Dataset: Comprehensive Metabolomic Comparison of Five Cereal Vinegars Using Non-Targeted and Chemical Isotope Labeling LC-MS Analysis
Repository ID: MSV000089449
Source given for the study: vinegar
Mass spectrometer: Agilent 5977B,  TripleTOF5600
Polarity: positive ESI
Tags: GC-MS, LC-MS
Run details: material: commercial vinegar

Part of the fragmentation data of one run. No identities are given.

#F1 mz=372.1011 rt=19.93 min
strong (>30%): 73.0471 251.9703 266.9975 267.9990 356.0659
medium (5-30%): 74.0509 134.0150 147.0685 178.9635 179.9646 193.9896 206.9948 222.9363 223.9347 248.9821 248.9975 249.9858 250.9538 250.9676 265.0186 266.0163 268.9783 282.0466
weak (<5%): 83.0514 91.0558 121.0617 129.0503 133.0125 137.0677 167.1219 179.9968 250.9862

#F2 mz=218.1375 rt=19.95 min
strong (>30%): 200.1253
medium (5-30%): 55.0554 56.9730 70.0669 77.0410 84.0828 126.0856 156.1026 182.1236
weak (<5%): 110.0975 128.1053 152.1033 182.1122

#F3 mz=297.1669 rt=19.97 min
strong (>30%): 207.0281 248.9875 265.0110 265.0260 281.0490
medium (5-30%): 73.0493 81.0692 95.0163 115.0512 123.1098 133.0162 141.0760 169.0733 179.0052 189.0241 191.0002 192.9798 205.0144 229.0458 265.0855
weak (<5%): 79.0572 129.0695 145.0988 164.9868 165.0648 168.1030 178.0744 179.0852 191.0162 197.0521 202.9925 225.0353 251.1438 264.1936 267.0012 283.0402

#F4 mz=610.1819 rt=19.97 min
strong (>30%): 266.9987 281.0500 355.0710
medium (5-30%): 73.0491 147.0654 221.0850 250.9660 265.0208 285.0023 326.9676 384.9687 400.9838 415.0205 489.0434 610.1786
weak (<5%): 179.0664 205.0804 268.9725

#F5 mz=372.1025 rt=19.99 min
strong (>30%): 73.0470 251.9712 266.9977 267.9990 356.0668
medium (5-30%): 74.0471 91.0593 101.0564 179.9647 197.0738 208.0415 248.9936 249.9741 249.9921 250.9684 266.0266 282.0519 286.0160 340.0314 355.0998
weak (<5%): 74.0538 116.0676 178.9639 192.9745 193.9737 223.9409 249.0056 265.0071 266.1606 356.0878

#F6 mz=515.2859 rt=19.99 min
strong (>30%): 120.0813 144.1016 291.1690 515.2858
medium (5-30%): 70.0688 197.1180 372.2020
weak (<5%): 103.0570 197.1381

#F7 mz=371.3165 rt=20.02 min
strong (>30%): 250.9671 266.9983 355.0679
medium (5-30%): 73.0489 129.0541 190.9995 222.9344 248.9847 265.0256 268.9746 281.0530
weak (<5%): 73.0160 83.0482 101.0600 111.0463 115.0046 133.0123 141.0759 147.0594 147.0681 149.0460 176.9893 178.9634 178.9907 189.0181 192.9902 205.0145 206.9979 207.0356 265.0132 268.9942 281.0324 285.0116 339.0523 353.1372 353.1730

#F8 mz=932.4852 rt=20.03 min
strong (>30%): 583.2906 654.3264 767.3886 932.4733
medium (5-30%): 120.0793 233.1690 271.1837 441.2358 441.2559 464.2508 469.2498 526.2705 583.2438 654.2944 654.3529 724.4003 767.4197 914.4120
weak (<5%): 86.0964 181.0898 261.1707 299.1717 328.1686 356.1537 358.1620 412.2494 423.2238 446.2442 526.2396 555.2876 555.3059 626.3333 626.3651 636.2956 739.3932 914.4623

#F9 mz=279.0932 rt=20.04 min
strong (>30%): 149.0227
medium (5-30%): 121.0283 201.0441 279.0917
weak (<5%): 57.0716 65.0409 80.0210 93.0342 171.0387 173.0488

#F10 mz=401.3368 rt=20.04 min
strong (>30%): 383.3174 401.3327
medium (5-30%): 288.1222 348.2876 365.3006 366.3000 384.3229
weak (<5%): 67.0569 72.0830 79.0575 84.0827 86.0998 109.1001 119.0876 135.1191 199.0858 348.3100 383.3387

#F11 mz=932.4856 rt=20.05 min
strong (>30%): 526.2690 583.2796 654.3223 767.4021 932.4752
medium (5-30%): 120.0846 233.1597 318.1681 328.1488 375.1998 441.2417 441.2624 464.2540 469.2377 469.2566 526.2436 555.3049 577.3346 583.3000 626.3398 654.2714 914.4738
weak (<5%): 86.0985 186.0970 261.1624 299.1819 318.1917 356.1603 384.2751 446.2310 464.2447 498.2845 538.2669 636.3107 654.3824 739.3940

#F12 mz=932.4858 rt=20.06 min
strong (>30%): 583.2916 654.3254 767.4147
medium (5-30%): 233.1632 299.1729 441.2376 469.2366 526.2541 526.2867 577.3354 767.3766 914.4572 914.5124
weak (<5%): 120.0844 186.0800 271.1837 328.1545 333.1586 375.2054 418.2435 441.2639 446.2438 464.2267 464.2468 464.2649 469.2482 469.2872 498.3076 538.2653 555.2805 555.3077 565.2861 626.3105 724.4213 739.4184 914.4194

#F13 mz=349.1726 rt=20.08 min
strong (>30%): 91.0595 275.1609
medium (5-30%): 120.0862

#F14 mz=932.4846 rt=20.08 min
strong (>30%): 441.2513 526.2645 583.2877 654.3016 654.3286 767.4008 932.4871
medium (5-30%): 120.0805 233.1653 271.1750 299.1735 356.1620 464.2492 469.2476 495.2723 577.3408 583.3141 626.3214 654.2680 749.3835 914.4615 914.4971
weak (<5%): 86.0982 279.1715 310.1536 328.1482 328.1674 368.1668 418.2177 464.2701 531.3334 555.2896 555.3196 577.2995 636.3084 914.4167

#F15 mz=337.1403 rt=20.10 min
strong (>30%): 120.0797
medium (5-30%): 103.0571 105.0632 121.0840 136.0074 138.0535 164.0384 176.0435 188.0446 207.1024 214.0590 249.1094 259.0815 269.0663 281.1227 337.1403
weak (<5%): 56.9672 103.0456 198.0887

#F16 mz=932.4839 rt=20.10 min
strong (>30%): 526.2702 583.2933 654.3234 767.3925 767.4246 932.4791
medium (5-30%): 233.1628 299.1741 328.1573 375.2180 441.2455 441.2666 469.2459 577.3575 583.2681 724.3669 724.3954 914.4865 914.5231
weak (<5%): 86.0980 120.0785 254.1508 261.1664 279.1716 310.1438 318.1813 356.1675 441.2261 446.2611 464.2552 469.2280 577.3377 581.4254 583.3207 626.3270 767.3488

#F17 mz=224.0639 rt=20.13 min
strong (>30%): 178.0558 192.0010 208.0316
medium (5-30%): 89.0411 90.0441 117.0284 118.0358 135.0421 137.9616 145.0257 146.0286 150.0645 165.9852 176.9763 177.0539 190.0167 191.0041 210.0025
weak (<5%): 65.0419 67.9394 73.0533 77.0410 78.0414 78.0501 91.0531 96.9400 105.0284 106.0462 119.0045 133.0048 134.0390 146.0436 149.0454 150.0179 150.0567 207.0191

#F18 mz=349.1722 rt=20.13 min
strong (>30%): 91.0566 204.0892

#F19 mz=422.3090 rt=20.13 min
strong (>30%): 79.0592 83.0900 109.0994 155.1102 159.1116 171.1053 173.1085 177.1274 181.0443 195.1372 269.1693 269.1855 276.3303 277.2185 277.2335 287.1865 422.3058
medium (5-30%): 69.0710 81.0739 93.0768 97.1026 149.1359 185.1289 404.2522

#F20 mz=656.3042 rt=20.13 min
strong (>30%): 509.2472
medium (5-30%): 279.2269 285.1227 412.1775 509.2094
weak (<5%): 412.1961

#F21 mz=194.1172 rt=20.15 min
strong (>30%): 77.0416 107.0505 135.0441 194.1162
medium (5-30%): 58.0696 79.0570
weak (<5%): 51.0269 53.0452 106.0643 134.8855

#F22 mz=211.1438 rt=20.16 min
strong (>30%): 140.0504 168.0648 169.0775 192.0683 193.0759 211.1398
medium (5-30%): 60.9881 70.0693 72.0465 89.0356 98.0558 115.0535 115.0592 116.0494 138.1204 141.0600 154.0723 166.0671 167.0571 167.0652 183.0573
weak (<5%): 164.9822

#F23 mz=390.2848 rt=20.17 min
strong (>30%): 73.0484 149.0996 193.1647 252.9691 268.9850 269.0003 327.2743 337.2306 355.2561 357.0615 357.0919
medium (5-30%): 93.0692 105.0645 107.0914 121.0981 165.0951 208.0365 250.9904 267.0113 267.9918 319.2222 319.2373

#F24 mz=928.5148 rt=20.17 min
strong (>30%): 591.3130 704.3902
medium (5-30%): 217.1385 314.1466 338.1992 442.2146 460.2289 554.3071 582.3266 591.2731 651.3423 669.3934 797.4155 928.5229
weak (<5%): 216.0949 332.1817 435.2780 460.2086 797.3817

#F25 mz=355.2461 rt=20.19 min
strong (>30%): 355.2419
medium (5-30%): 73.0489 164.0608 165.0692 178.9680 196.1181 196.1378 206.9976 210.1434 222.9325 242.0982 250.9640 266.9838 267.0005
weak (<5%): 65.0407 81.0698 117.0732 121.1027 235.0845

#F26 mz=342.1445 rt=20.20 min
strong (>30%): 183.0561 211.0480 301.1432
medium (5-30%): 77.0417 128.0474 166.0108 184.0752 211.0810 289.1929 314.1479
weak (<5%): 91.0545 131.0831

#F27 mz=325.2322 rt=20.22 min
strong (>30%): 289.1836
medium (5-30%): 69.0677 127.0707 133.1081 147.0851 153.0703 157.1054 159.0911 159.1213 165.0929 235.0955 249.0602 271.1653 280.0883 325.2300
weak (<5%): 119.0815

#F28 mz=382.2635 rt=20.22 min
strong (>30%): 95.0890 177.0542 292.1994 295.2069
medium (5-30%): 86.0947

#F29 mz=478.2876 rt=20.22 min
strong (>30%): 365.2072 460.3078
medium (5-30%): 155.1085 275.2035 478.2907

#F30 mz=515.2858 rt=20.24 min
strong (>30%): 144.1017
medium (5-30%): 70.0652 84.0458 86.0950 144.1109 178.1298 231.1156 257.1805 369.2050 398.2164
weak (<5%): 86.1005 120.0767 120.0876

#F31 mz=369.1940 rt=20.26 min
strong (>30%): 251.0959 333.1739 369.1964
medium (5-30%): 110.9740 153.0493 181.0510 195.0666 195.0793 223.0969 237.0699 251.1053 281.1042 351.1739 351.1897
weak (<5%): 56.9693 135.0429 147.0115 167.0462 207.0814 211.0519 221.0928 235.0966 237.0888 238.9478 269.1051

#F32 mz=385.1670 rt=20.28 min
strong (>30%): 267.0683
medium (5-30%): 126.9812 165.0403 211.0351 220.0960 221.0235 221.0528 239.0765 339.1824 349.1415 367.1512
weak (<5%): 55.0608 56.9448 67.0599 72.9385 120.9739 176.0453 199.0302 208.0498 297.0672

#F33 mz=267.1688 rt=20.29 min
strong (>30%): 105.0354 149.0615 151.0864 156.8885 179.0712 184.8984
medium (5-30%): 55.9339 56.9422 84.9593 153.1062

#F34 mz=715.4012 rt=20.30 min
strong (>30%): 267.0673 349.1445 385.1696 715.3996
medium (5-30%): 227.0395 349.1709 367.1590 385.1571 655.3779
weak (<5%): 475.1866

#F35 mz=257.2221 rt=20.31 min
strong (>30%): 142.1211
medium (5-30%): 129.0663 159.1468 183.1096

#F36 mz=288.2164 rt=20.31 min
strong (>30%): 170.1008 181.0791 242.1174
medium (5-30%): 67.0562 128.0670 168.0665 200.0969 200.1118 224.1107
weak (<5%): 172.8598

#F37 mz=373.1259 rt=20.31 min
strong (>30%): 73.0477 252.9634 268.9953 283.0516 357.0685
medium (5-30%): 75.0462 80.0527 112.0339 133.0093 137.0627 149.0394 161.0570 161.0982 164.0583 165.0714 180.0963 189.1202 207.0302 210.0730 225.0830 238.0520 239.0579 249.9848 250.9678 250.9900 251.9655 253.0904 266.9956 267.0104 268.0047 280.9783 281.0786 337.1842 355.2027 357.0456
weak (<5%): 283.0299

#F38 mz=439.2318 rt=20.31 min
strong (>30%): 439.2303
medium (5-30%): 379.1166 403.2171 421.3102

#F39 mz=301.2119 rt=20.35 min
strong (>30%): 86.0975
medium (5-30%): 69.0671 127.0063 128.0589 160.1318 170.0614 191.0668 250.9915 252.9910
weak (<5%): 69.0730

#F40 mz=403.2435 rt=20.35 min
strong (>30%): 86.0990 186.1500 244.1274
medium (5-30%): 138.0558 174.1265 185.0846 214.1373 214.1538 216.1355 216.1493 226.1268 258.1455 286.1421 313.1069 385.0805
weak (<5%): 69.0688 72.0843 73.0641 296.0585
